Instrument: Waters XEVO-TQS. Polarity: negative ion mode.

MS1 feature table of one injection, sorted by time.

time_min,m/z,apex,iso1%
11.37,451.710,3.1e6,-
11.37,293.017,2.5e6,-
11.37,576.148,2.5e6,-
11.37,339.045,2.5e6,-
11.37,576.340,2.0e6,-
11.37,170.996,1.6e6,-
11.37,284.566,1.5e6,-
11.42,420.983,3.8e6,-
11.42,180.215,2.8e6,-
11.42,284.310,2.7e6,-
11.42,451.646,2.6e6,-
11.42,575.892,2.4e6,-
11.42,293.273,2.0e6,-
11.42,422.136,1.8e6,-
11.42,452.478,1.7e6,-
11.42,695.204,1.6e6,-
11.46,94.424,5.2e6,-
11.46,264.721,4.4e6,-
11.46,477.635,3.5e6,-
11.46,264.657,3.1e6,-
11.46,227.014,2.6e6,-
11.46,114.656,1.7e6,-
11.51,196.732,4.3e6,-
11.51,155.246,3.3e6,-
11.51,241.994,2.9e6,-
11.51,283.926,2.5e6,-
11.51,480.387,2.0e6,-
11.51,267.089,1.9e6,-
11.51,253.197,1.8e6,-
11.55,76.625,6.6e6,-
11.55,450.686,6.0e6,-
11.55,324.705,3.4e6,-
11.55,292.825,2.9e6,-
11.55,498.951,2.8e6,-
11.55,204.991,2.6e6,-
11.55,293.209,2.4e6,-
11.55,198.909,2.4e6,-
11.55,293.145,1.9e6,-
11.55,184.952,1.7e6,-
11.55,421.752,1.6e6,-
11.59,265.169,3.1e6,-
11.59,179.831,2.8e6,-
11.59,498.759,2.6e6,-
11.59,453.886,2.3e6,-
11.59,397.106,1.8e6,-
11.64,76.881,7.0e6,-
11.64,479.555,3.3e6,-
11.64,499.015,3.0e6,-
11.64,310.621,2.7e6,-
11.64,399.027,2.3e6,-
11.64,227.334,1.9e6,-
11.64,499.079,1.8e6,-
11.64,695.332,1.7e6,-
11.68,77.201,5.9e6,-
11.68,118.497,4.1e6,-
11.68,324.769,3.8e6,-
11.68,338.853,3.4e6,-
11.68,632.540,2.5e6,-
11.68,338.789,2.5e6,-
11.68,421.432,2.2e6,-
11.68,353.192,2.0e6,-
11.68,576.084,1.7e6,-
11.73,420.727,3.2e6,-
11.73,283.990,2.7e6,-
11.73,265.297,2.7e6,-
11.73,451.774,2.3e6,-
11.73,266.897,2.0e6,-
11.73,280.917,1.9e6,-
11.73,221.124,1.9e6,-
11.77,451.518,4.8e6,-
11.77,95.320,4.1e6,-
11.77,117.025,3.5e6,-
11.77,179.895,2.9e6,-
11.77,283.798,2.8e6,-
11.77,117.089,2.1e6,-
11.77,116.897,2.1e6,-
11.77,311.454,2.0e6,-
11.77,452.542,1.9e6,-
11.77,198.973,1.9e6,-
11.77,280.725,1.5e6,-
11.77,227.078,1.5e6,-
11.81,196.988,5.3e6,-
11.81,420.791,4.7e6,-
11.81,196.668,3.5e6,-
11.81,297.114,3.0e6,-
11.81,296.794,2.3e6,-
11.81,310.557,2.1e6,-
11.81,632.220,1.7e6,-
11.86,197.180,4.1e6,-
11.86,325.281,4.0e6,-
11.86,135.591,3.1e6,-
11.86,420.663,3.1e6,-
11.86,452.222,2.7e6,-
11.86,281.109,2.3e6,-
11.86,498.695,2.2e6,-
11.86,241.162,2.1e6,-
11.86,268.882,1.9e6,-
11.86,325.537,1.9e6,-
11.86,292.953,1.7e6,-
11.86,179.639,1.7e6,-
11.90,77.009,8.3e6,-
11.90,119.073,7.5e6,-
11.90,76.689,6.7e6,-
11.90,119.201,5.3e6,-
11.90,155.054,5.3e6,-
11.90,196.796,4.3e6,-
11.90,197.308,2.4e6,-
11.90,632.284,2.3e6,-
11.90,425.080,1.6e6,-
11.95,119.009,7.4e6,-
11.95,118.881,6.6e6,-
11.95,118.945,6.4e6,-
11.95,119.137,6.3e6,-
11.95,118.689,5.7e6,-
11.95,118.561,4.0e6,-
11.95,264.913,4.0e6,-
11.95,498.887,3.0e6,-
11.95,632.604,2.3e6,-
11.95,205.055,1.9e6,-
11.95,425.208,1.7e6,-
11.95,267.218,1.4e6,-
11.99,172.980,6.9e6,-
11.99,197.052,4.2e6,-
11.99,196.540,3.5e6,-
11.99,135.463,2.6e6,-
11.99,480.003,1.8e6,-
11.99,452.478,1.4e6,-
12.03,173.108,7.0e6,-
12.03,324.897,4.1e6,-
12.03,264.593,3.5e6,-
12.03,421.176,2.9e6,-
12.03,480.131,2.7e6,-
12.03,310.749,2.7e6,-
12.03,199.037,2.6e6,-
12.03,204.543,2.3e6,-
12.03,281.045,2.1e6,-
12.03,253.069,1.9e6,-
12.03,576.212,1.8e6,-
12.08,58.442,7.3e6,-
12.08,265.105,5.8e6,-
12.08,325.345,4.9e6,-
12.08,256.462,4.2e6,-
12.08,264.849,4.1e6,-
12.08,136.232,2.7e6,-
12.08,420.535,2.7e6,-
12.08,325.473,2.6e6,-
12.08,174.901,2.5e6,-
12.08,220.868,2.4e6,-
12.08,338.597,2.1e6,-
12.08,158.960,2.0e6,-
12.12,77.073,9.8e6,-
12.12,94.616,9.4e6,-
12.12,94.552,9.4e6,-
12.12,76.945,8.7e6,-
12.12,76.817,7.8e6,-
12.12,76.753,7.2e6,-
12.12,154.798,5.6e6,-
12.12,77.265,4.9e6,-
12.12,265.233,4.3e6,-
12.12,325.153,4.1e6,-
12.12,264.785,3.5e6,-
12.12,283.926,2.9e6,-
12.12,284.246,2.7e6,-
12.12,324.577,2.7e6,-
12.12,498.631,2.1e6,-
12.12,280.789,1.8e6,-
12.17,95.256,6.3e6,-
12.17,119.265,4.5e6,-
12.17,283.734,3.2e6,-
12.17,339.237,2.8e6,-
12.17,338.661,2.6e6,-
12.17,338.981,2.5e6,-
12.17,232.967,2.3e6,-
12.17,227.014,2.1e6,-
12.17,425.336,2.0e6,-
12.17,177.142,1.9e6,-
12.17,253.005,1.5e6,-
12.21,76.561,6.6e6,-
12.21,76.497,5.5e6,-
12.21,118.625,4.0e6,-
12.21,278.933,2.1e6,-
12.21,296.986,2.0e6,-
12.21,241.226,1.9e6,-
12.21,309.021,1.9e6,-
12.21,498.439,1.8e6,-
12.25,154.990,5.3e6,-
12.25,421.304,5.0e6,-
12.25,255.630,4.4e6,-
12.25,156.655,4.0e6,-
12.25,310.877,3.8e6,-
12.25,420.919,3.3e6,-
12.25,311.326,3.1e6,-
12.25,310.813,2.9e6,-
12.25,220.740,2.6e6,-
12.25,421.432,2.5e6,-
12.25,425.272,2.4e6,-
12.25,240.970,2.4e6,-
12.30,155.182,5.9e6,-
12.30,325.089,5.4e6,-
12.30,156.911,5.0e6,-
